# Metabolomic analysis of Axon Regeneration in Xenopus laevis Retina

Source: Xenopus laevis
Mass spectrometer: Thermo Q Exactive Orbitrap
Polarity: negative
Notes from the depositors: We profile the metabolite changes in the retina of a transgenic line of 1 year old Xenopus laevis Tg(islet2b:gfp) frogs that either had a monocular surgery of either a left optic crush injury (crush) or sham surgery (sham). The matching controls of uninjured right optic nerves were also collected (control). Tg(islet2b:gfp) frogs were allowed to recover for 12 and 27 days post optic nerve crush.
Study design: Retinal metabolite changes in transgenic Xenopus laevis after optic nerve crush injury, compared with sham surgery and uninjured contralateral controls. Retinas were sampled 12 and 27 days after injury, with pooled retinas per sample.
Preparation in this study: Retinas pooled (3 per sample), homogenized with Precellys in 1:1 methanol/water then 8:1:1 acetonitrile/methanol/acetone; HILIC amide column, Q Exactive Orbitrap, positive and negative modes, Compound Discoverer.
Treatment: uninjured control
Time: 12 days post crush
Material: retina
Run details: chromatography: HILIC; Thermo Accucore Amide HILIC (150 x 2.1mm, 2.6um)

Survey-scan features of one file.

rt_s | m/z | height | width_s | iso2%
181 | 88.0027 | 1.2e4 | 4 | -
181 | 185.8651 | 1.2e4 | 7 | -
181 | 321.1028 | 1.1e4 | 7 | -
181 | 142.8957 | 1.1e4 | 6 | -
181 | 318.0873 | 1.1e4 | 7 | -
181 | 129.0546 | 1.1e4 | 5 | -
181 | 196.9464 | 1.1e4 | 8 | -
181 | 126.8799 | 1.1e4 | 10 | -
181 | 157.9667 | 1.0e4 | 6 | -
181 | 287.0780 | 1.0e4 | 8 | -
181 | 115.0025 | 1.0e4 | 7 | -
181 | 178.8796 | 1.0e4 | 10 | -
181 | 208.9874 | 1.0e4 | 60 | -
181 | 167.9310 | 1.0e4 | 6 | -
181 | 204.7910 | 9.9e3 | 8 | -
181 | 145.9408 | 9.8e3 | 10 | -
181 | 245.9473 | 9.7e3 | 8 | -
181 | 171.8702 | 9.3e3 | 7 | -
181 | 256.8220 | 9.2e3 | 9 | -
181 | 177.8440 | 9.0e3 | 8 | -
181 | 169.8732 | 9.0e3 | 10 | -
181 | 126.9212 | 8.7e3 | 6 | -
181 | 181.8991 | 8.5e3 | 10 | -
181 | 275.8242 | 8.4e3 | 12 | -
181 | 157.8622 | 8.3e3 | 7 | -
181 | 179.8396 | 8.3e3 | 8 | -
181 | 179.8412 | 8.1e3 | 7 | -
181 | 159.8778 | 8.0e3 | 4 | -
181 | 253.8268 | 7.8e3 | 13 | -
181 | 159.8443 | 7.8e3 | 12 | -
181 | 127.8962 | 7.8e3 | 8 | -
181 | 161.8489 | 7.8e3 | 7 | -
181 | 145.0497 | 7.7e3 | 7 | -
181 | 117.0546 | 7.6e3 | 9 | -
181 | 408.1792 | 7.5e3 | 7 | -
181 | 224.8032 | 7.4e3 | 6 | -
181 | 433.2359 | 7.4e3 | 8 | -
181 | 257.0465 | 7.3e3 | 8 | -
181 | 164.1015 | 7.2e3 | 8 | -
181 | 139.0060 | 7.1e3 | 9 | -
181 | 258.9159 | 7.0e3 | 9 | -
181 | 224.0770 | 6.9e3 | 7 | -
181 | 258.8190 | 6.9e3 | 9 | -
181 | 265.8510 | 6.8e3 | 5 | -
181 | 226.9962 | 6.8e3 | 7 | -
181 | 188.8968 | 6.7e3 | 10 | -
181 | 194.9236 | 6.7e3 | 8 | -
181 | 80.9155 | 6.6e3 | 9 | -
181 | 117.0195 | 6.5e3 | 9 | -
181 | 131.0352 | 6.2e3 | 5 | -
181 | 302.0283 | 6.0e3 | 9 | -
181 | 293.1760 | 5.9e3 | 12 | -
181 | 124.9539 | 5.6e3 | 10 | -
181 | 273.8273 | 5.5e3 | 14 | -
181 | 159.8591 | 5.5e3 | 7 | -
181 | 261.1438 | 5.3e3 | 9 | -
181 | 111.0188 | 4.6e3 | 10 | -
181 | 305.9633 | 4.6e3 | 7 | -
181 | 297.8692 | 4.5e3 | 12 | -
181 | 419.2204 | 4.1e3 | 13 | -
181 | 87.7161 | 3.8e3 | 9 | -
181 | 635.6890 | 3.6e3 | 8 | -
181 | 87.7152 | 3.4e3 | 9 | -
181 | 405.2046 | 3.3e3 | 12 | -
181 | 175.9803 | 3.3e3 | 16 | -
182 | 87.7168 | 4.8e3 | 10 | -
182 | 81.9769 | 4.1e3 | 10 | -
185 | 172.0903 | 2.4e4 | 16 | -
185 | 112.9821 | 1.1e4 | 4 | -
185 | 195.8052 | 6.3e3 | 9 | -
185 | 850.5607 | 3.8e3 | 4 | -
186 | 197.8130 | 1.4e4 | 10 | -
186 | 112.9874 | 4.9e3 | 5 | -
186 | 159.0065 | 3.6e3 | 22 | -
186 | 118.9914 | 3.4e3 | 16 | -
188 | 87.7198 | 4.4e3 | 25 | -
189 | 68.9944 | 3.8e4 | 4 | -
189 | 195.8160 | 4.8e3 | 7 | -
190 | 164.8353 | 5.0e4 | 6 | -
190 | 144.9908 | 4.3e4 | 6 | -
190 | 107.9926 | 4.3e4 | 4 | -
190 | 196.8108 | 3.1e4 | 4 | -
190 | 194.9880 | 3.1e4 | 29 | -
190 | 105.0181 | 2.6e4 | 6 | -
190 | 180.9724 | 2.5e4 | 4 | -
190 | 164.0039 | 1.4e4 | 5 | -
190 | 129.9747 | 1.4e4 | 6 | -
190 | 112.9823 | 1.2e4 | 9 | -
191 | 137.0079 | 8.9e3 | 10 | -
194 | 208.9871 | 5.2e3 | 5 | -
195 | 105.0180 | 2.5e4 | 6 | -
195 | 190.0035 | 3.2e3 | 9 | -
196 | 180.9724 | 6.6e4 | 8 | -
196 | 136.8609 | 6.4e4 | 5 | -
196 | 128.9585 | 6.2e4 | 6 | -
196 | 172.0832 | 6.0e4 | 4 | -
196 | 172.0839 | 5.6e4 | 5 | -
196 | 205.8392 | 5.5e4 | 6 | -
196 | 93.0066 | 5.4e4 | 10 | -
196 | 68.9944 | 4.5e4 | 12 | -
196 | 144.9908 | 4.3e4 | 10 | -
196 | 391.1891 | 4.3e4 | 5 | -
196 | 260.1405 | 3.7e4 | 9 | -
196 | 107.9926 | 3.6e4 | 12 | -
196 | 187.8603 | 3.4e4 | 5 | -
196 | 234.9873 | 3.3e4 | 6 | -
196 | 129.9747 | 3.3e4 | 6 | -
196 | 156.0558 | 3.3e4 | 5 | -
196 | 138.8591 | 3.2e4 | 5 | -
196 | 246.1247 | 3.0e4 | 5 | -
196 | 135.9699 | 3.0e4 | 5 | -
196 | 214.0214 | 3.0e4 | 6 | -
196 | 197.0311 | 2.3e4 | 6 | -
196 | 114.0162 | 1.9e4 | 5 | -
196 | 172.8671 | 1.6e4 | 5 | -
196 | 128.9319 | 1.4e4 | 25 | -
196 | 146.9650 | 1.3e4 | 9 | -
196 | 102.9556 | 1.3e4 | 5 | -
196 | 185.0216 | 1.3e4 | 12 | -
196 | 159.8682 | 1.2e4 | 3 | -
196 | 187.0022 | 1.2e4 | 8 | -
196 | 264.1355 | 1.1e4 | 5 | -
196 | 383.1572 | 1.1e4 | 7 | -
196 | 197.8122 | 1.1e4 | 5 | -
196 | 172.0643 | 1.1e4 | 5 | -
196 | 245.9472 | 1.1e4 | 6 | -
196 | 318.0871 | 1.0e4 | 7 | -
196 | 293.0893 | 9.2e3 | 5 | -
196 | 171.0070 | 8.9e3 | 7 | -
196 | 287.0783 | 8.9e3 | 5 | -
196 | 311.1689 | 8.8e3 | 6 | -
196 | 172.0798 | 8.6e3 | 7 | -
196 | 90.9935 | 7.9e3 | 8 | -
196 | 231.0708 | 7.6e3 | 6 | -
196 | 182.0218 | 7.4e3 | 6 | -
196 | 220.0999 | 7.4e3 | 5 | -
196 | 115.0025 | 7.3e3 | 5 | -
196 | 177.8440 | 7.2e3 | 6 | -
196 | 300.0313 | 7.1e3 | 7 | -
196 | 195.0504 | 6.8e3 | 8 | -
196 | 188.9325 | 6.7e3 | 6 | -
196 | 167.9310 | 6.3e3 | 7 | -
196 | 215.8681 | 5.5e3 | 6 | -
196 | 265.0191 | 5.4e3 | 10 | -
196 | 850.5607 | 5.3e3 | 10 | -
196 | 922.5602 | 5.1e3 | 5 | -
196 | 432.0966 | 5.0e3 | 8 | -
196 | 258.9159 | 5.0e3 | 6 | -
196 | 851.5635 | 4.9e3 | 5 | -
196 | 84.0078 | 4.9e3 | 14 | -
196 | 878.5922 | 4.1e3 | 10 | -
196 | 87.7169 | 4.0e3 | 16 | -
196 | 174.9375 | 4.0e3 | 8 | -
196 | 124.9232 | 3.7e3 | 8 | -
196 | 840.5321 | 3.7e3 | 9 | -
196 | 789.4418 | 3.3e3 | 8 | -
196 | 233.0068 | 3.1e3 | 13 | -
196 | 78.9175 | 3.1e3 | 16 | -
197 | 248.9604 | 4.4e4 | 6 | -
197 | 232.1089 | 3.0e4 | 6 | -
197 | 180.8989 | 2.9e4 | 5 | -
197 | 178.9766 | 2.8e4 | 37 | -
197 | 158.9777 | 1.8e4 | 5 | -
197 | 316.9479 | 1.8e4 | 6 | -
197 | 117.0182 | 1.1e4 | 18 | -
197 | 236.9844 | 9.6e3 | 5 | -
197 | 384.9356 | 9.0e3 | 10 | -
197 | 204.9435 | 7.3e3 | 10 | -
197 | 219.8550 | 6.9e3 | 8 | -
197 | 87.7187 | 6.6e3 | 20 | -
197 | 87.7187 | 5.5e3 | 19 | -
197 | 226.9962 | 5.4e3 | 9 | -
197 | 119.9927 | 5.4e3 | 7 | -
197 | 118.9296 | 4.6e3 | 7 | -
197 | 152.0223 | 4.3e3 | 18 | -
197 | 220.0973 | 4.2e3 | 6 | -
197 | 117.0545 | 3.9e3 | 7 | -
197 | 87.7178 | 3.8e3 | 19 | -
197 | 152.9245 | 3.7e3 | 8 | -
197 | 87.7212 | 3.7e3 | 6 | -
197 | 993.4211 | 3.5e3 | 7 | -
197 | 232.9316 | 3.2e3 | 7 | -
199 | 89.0231 | 1.2e4 | 9 | -
199 | 221.8521 | 8.8e3 | 6 | -
199 | 91.0117 | 8.4e3 | 6 | -
199 | 119.9458 | 7.3e3 | 7 | -
199 | 172.1472 | 6.0e3 | 6 | -
199 | 170.9434 | 5.3e3 | 5 | -
199 | 332.9222 | 4.6e3 | 6 | -
199 | 296.9562 | 4.0e3 | 5 | -
199 | 117.0195 | 3.9e3 | 14 | -
199 | 139.0060 | 3.3e3 | 7 | -
199 | 108.9344 | 3.2e3 | 6 | -
200 | 162.8385 | 4.2e4 | 12 | -
202 | 135.9699 | 1.5e4 | 4 | -
202 | 208.9874 | 8.0e3 | 26 | -
202 | 218.0876 | 6.4e3 | 10 | -
202 | 789.4291 | 5.4e3 | 9 | -
202 | 233.1123 | 4.5e3 | 25 | -
202 | 173.1076 | 3.3e3 | 10 | -
205 | 144.9908 | 4.6e4 | 6 | -
206 | 201.1222 | 1.9e4 | 12 | -
206 | 159.8685 | 8.5e3 | 4 | -
207 | 156.0558 | 2.6e4 | 7 | -
207 | 321.1028 | 6.3e3 | 8 | -
207 | 164.1015 | 4.2e3 | 10 | -
207 | 776.5454 | 3.3e3 | 10 | -
208 | 165.0004 | 5.7e4 | 19 | -
208 | 186.0014 | 4.8e4 | 4 | -
208 | 196.8108 | 4.4e4 | 8 | -
208 | 189.9310 | 4.4e4 | 7 | -
208 | 257.0529 | 4.1e4 | 7 | -
208 | 180.8990 | 4.0e4 | 7 | -
208 | 135.9700 | 3.0e4 | 9 | -
208 | 146.9377 | 2.1e4 | 6 | -
208 | 300.0969 | 1.9e4 | 8 | -
208 | 164.0040 | 1.8e4 | 7 | -
208 | 179.9021 | 1.7e4 | 6 | -
208 | 234.9874 | 1.5e4 | 6 | -
208 | 135.0037 | 1.4e4 | 12 | -
208 | 182.8961 | 1.2e4 | 7 | -
208 | 277.1307 | 1.1e4 | 8 | -
208 | 352.0729 | 1.1e4 | 7 | -
208 | 192.9283 | 9.1e3 | 7 | -
208 | 204.9436 | 8.5e3 | 5 | -
208 | 157.9668 | 8.1e3 | 5 | -
208 | 169.8733 | 6.9e3 | 7 | -
208 | 192.0508 | 6.8e3 | 7 | -
208 | 432.0965 | 6.7e3 | 7 | -
208 | 135.0189 | 6.6e3 | 8 | -
208 | 231.0708 | 6.5e3 | 8 | -
208 | 126.8799 | 6.2e3 | 16 | -
208 | 131.0353 | 6.1e3 | 7 | -
208 | 346.1869 | 5.1e3 | 6 | -
208 | 207.9181 | 4.9e3 | 7 | -
208 | 254.0122 | 4.7e3 | 7 | -
208 | 160.9753 | 4.2e3 | 7 | -
208 | 149.0098 | 3.9e3 | 20 | -
208 | 171.0070 | 3.5e3 | 6 | -
208 | 217.8652 | 3.1e3 | 10 | -
209 | 139.0009 | 2.2e4 | 14 | -
209 | 804.5766 | 4.6e3 | 9 | -
210 | 189.8575 | 5.8e4 | 6 | -
210 | 248.9604 | 5.3e4 | 5 | -
210 | 421.2269 | 5.1e4 | 6 | -
210 | 137.0081 | 4.9e4 | 4 | -
210 | 129.9747 | 4.0e4 | 5 | -
210 | 170.8701 | 3.9e4 | 6 | -
210 | 68.9944 | 3.5e4 | 10 | -
210 | 102.9556 | 3.2e4 | 4 | -
210 | 118.0134 | 3.0e4 | 6 | -
210 | 209.8333 | 2.8e4 | 6 | -
210 | 316.9480 | 2.2e4 | 7 | -
210 | 219.8550 | 2.1e4 | 5 | -
210 | 172.8671 | 2.1e4 | 7 | -
210 | 221.8521 | 1.7e4 | 7 | -
210 | 325.1845 | 1.5e4 | 5 | -
210 | 161.8416 | 1.5e4 | 6 | -
210 | 214.0214 | 1.4e4 | 7 | -
210 | 383.1572 | 1.4e4 | 7 | -
210 | 146.9650 | 1.4e4 | 5 | -
210 | 88.0027 | 1.2e4 | 7 | -
210 | 195.8053 | 1.2e4 | 6 | -
210 | 196.9464 | 1.2e4 | 7 | -
210 | 311.1688 | 1.0e4 | 5 | -
210 | 332.9222 | 9.4e3 | 7 | -
210 | 119.9459 | 9.0e3 | 8 | -
210 | 384.9357 | 8.7e3 | 6 | -
210 | 144.8939 | 8.6e3 | 5 | -
210 | 75.0074 | 8.5e3 | 10 | -
210 | 130.9556 | 7.4e3 | 6 | -
210 | 236.0805 | 7.4e3 | 8 | -
210 | 436.0715 | 6.8e3 | 9 | -
210 | 132.8694 | 6.5e3 | 6 | -
210 | 179.8411 | 6.1e3 | 5 | -
210 | 98.9056 | 5.9e3 | 6 | -
210 | 253.8268 | 5.9e3 | 10 | -
210 | 339.2001 | 5.1e3 | 7 | -
210 | 174.9553 | 5.1e3 | 7 | -
210 | 258.9159 | 5.0e3 | 6 | -
210 | 288.0880 | 4.9e3 | 25 | -
210 | 181.8993 | 4.8e3 | 17 | -
210 | 194.9238 | 4.6e3 | 7 | -
210 | 78.9176 | 4.3e3 | 14 | -
210 | 188.8607 | 3.5e3 | 6 | -
210 | 109.9817 | 3.4e3 | 13 | -
210 | 159.9786 | 3.3e3 | 7 | -
210 | 243.7956 | 3.1e3 | 8 | -
211 | 144.9908 | 4.7e4 | 7 | -
211 | 112.9823 | 1.4e4 | 9 | -
211 | 498.2627 | 8.0e3 | 4 | -
215 | 159.8684 | 1.5e4 | 10 | -
215 | 222.8295 | 1.1e4 | 14 | -
215 | 224.8266 | 9.4e3 | 14 | -
215 | 178.8797 | 9.0e3 | 19 | -
215 | 192.9284 | 8.5e3 | 9 | -
215 | 204.9436 | 7.8e3 | 7 | -
215 | 191.8545 | 7.7e3 | 9 | -
215 | 135.0748 | 7.6e3 | 9 | -
215 | 174.0877 | 7.5e3 | 10 | -
215 | 145.9408 | 6.9e3 | 10 | -
215 | 214.8795 | 6.1e3 | 8 | -
215 | 236.0805 | 4.9e3 | 12 | -
215 | 226.8236 | 4.0e3 | 7 | -
215 | 182.8099 | 3.5e3 | 20 | -
216 | 221.8002 | 6.6e4 | 9 | -
216 | 223.7984 | 5.9e4 | 9 | 64
216 | 157.8715 | 5.8e4 | 8 | -
216 | 138.8591 | 5.6e4 | 8 | -
216 | 105.0181 | 5.5e4 | 6 | -
216 | 128.9585 | 5.4e4 | 8 | -
216 | 107.9926 | 5.2e4 | 4 | -
216 | 186.0013 | 4.9e4 | 7 | -
216 | 180.9724 | 4.5e4 | 7 | -
216 | 189.9310 | 4.0e4 | 8 | -
216 | 381.1603 | 3.4e4 | 10 | -
216 | 135.9700 | 3.1e4 | 8 | -
216 | 158.9777 | 3.1e4 | 9 | -
216 | 125.8992 | 2.9e4 | 9 | -
216 | 157.8703 | 2.9e4 | 10 | -
216 | 158.8459 | 2.7e4 | 8 | -
216 | 178.8148 | 2.7e4 | 9 | -
216 | 248.9605 | 2.7e4 | 10 | -
216 | 176.8166 | 2.6e4 | 9 | -
216 | 137.0080 | 2.6e4 | 4 | -
216 | 215.1379 | 2.5e4 | 8 | -
216 | 156.0558 | 2.4e4 | 8 | -
216 | 194.9881 | 2.3e4 | 20 | -
216 | 209.8333 | 2.3e4 | 6 | -
216 | 170.8701 | 2.3e4 | 7 | -
216 | 155.9696 | 2.2e4 | 7 | -
216 | 345.1835 | 2.1e4 | 7 | -
216 | 125.8980 | 2.0e4 | 9 | -
216 | 241.7577 | 1.9e4 | 18 | -
216 | 102.9556 | 1.9e4 | 6 | -
216 | 187.1064 | 1.8e4 | 9 | -
216 | 139.0010 | 1.8e4 | 8 | -
216 | 219.8551 | 1.7e4 | 6 | -
216 | 221.8521 | 1.7e4 | 6 | -
216 | 166.8324 | 1.7e4 | 7 | -
216 | 129.9747 | 1.6e4 | 8 | -
216 | 218.8168 | 1.5e4 | 7 | -
216 | 146.9377 | 1.4e4 | 9 | -
216 | 243.7552 | 1.4e4 | 9 | -
216 | 239.7602 | 1.4e4 | 9 | -
216 | 305.9634 | 1.4e4 | 9 | -
216 | 172.8671 | 1.4e4 | 9 | -
216 | 422.2302 | 1.3e4 | 6 | -
216 | 142.8957 | 1.2e4 | 9 | -
216 | 127.8963 | 1.2e4 | 5 | -
216 | 164.0039 | 1.0e4 | 10 | -
216 | 105.9592 | 1.0e4 | 7 | -
216 | 88.0027 | 9.9e3 | 8 | -
216 | 284.0810 | 8.9e3 | 9 | -
216 | 293.0894 | 8.7e3 | 9 | -
216 | 392.1925 | 8.4e3 | 9 | -
216 | 227.7935 | 8.2e3 | 9 | -
216 | 199.7991 | 7.4e3 | 12 | -
216 | 89.0231 | 7.1e3 | 5 | -
216 | 162.9020 | 7.1e3 | 9 | -
216 | 110.9988 | 6.8e3 | 9 | -
216 | 180.8129 | 6.7e3 | 9 | -
216 | 300.0313 | 6.6e3 | 6 | -
216 | 249.0993 | 6.6e3 | 10 | -
216 | 214.0214 | 6.5e3 | 9 | -
216 | 253.8268 | 6.1e3 | 9 | -
216 | 179.8413 | 6.1e3 | 7 | -
216 | 258.8192 | 5.9e3 | 8 | -
216 | 238.9316 | 5.9e3 | 7 | -
216 | 170.9434 | 5.9e3 | 5 | -
216 | 264.9346 | 5.9e3 | 8 | -
216 | 197.0311 | 5.8e3 | 5 | -
216 | 144.8939 | 5.8e3 | 9 | -
216 | 138.0187 | 5.3e3 | 9 | -
216 | 118.9297 | 5.1e3 | 9 | -
216 | 265.8511 | 5.1e3 | 17 | -
216 | 192.0508 | 4.9e3 | 10 | -
216 | 297.8693 | 4.9e3 | 7 | -
216 | 141.8670 | 4.5e3 | 10 | -
216 | 232.9317 | 4.4e3 | 8 | -
216 | 203.8440 | 4.4e3 | 7 | -
216 | 81.9769 | 4.4e3 | 5 | -
216 | 161.8490 | 4.3e3 | 7 | -
216 | 137.0234 | 4.0e3 | 7 | -
216 | 117.0195 | 4.0e3 | 6 | -
216 | 87.7209 | 3.7e3 | 5 | -
216 | 384.1606 | 3.6e3 | 16 | -
216 | 408.1792 | 3.6e3 | 23 | -
216 | 337.0813 | 3.5e3 | 6 | -
216 | 244.8068 | 3.4e3 | 9 | -
216 | 174.8641 | 3.0e3 | 7 | -
217 | 172.0836 | 4.4e4 | 8 | -
217 | 68.9944 | 3.6e4 | 6 | -
217 | 206.0124 | 1.7e4 | 10 | -
217 | 307.9609 | 1.2e4 | 8 | -
217 | 321.1029 | 8.3e3 | 6 | -
217 | 130.9556 | 8.0e3 | 7 | -
217 | 172.0943 | 7.7e3 | 8 | -
217 | 226.9963 | 5.2e3 | 4 | -
217 | 252.0142 | 4.7e3 | 8 | -
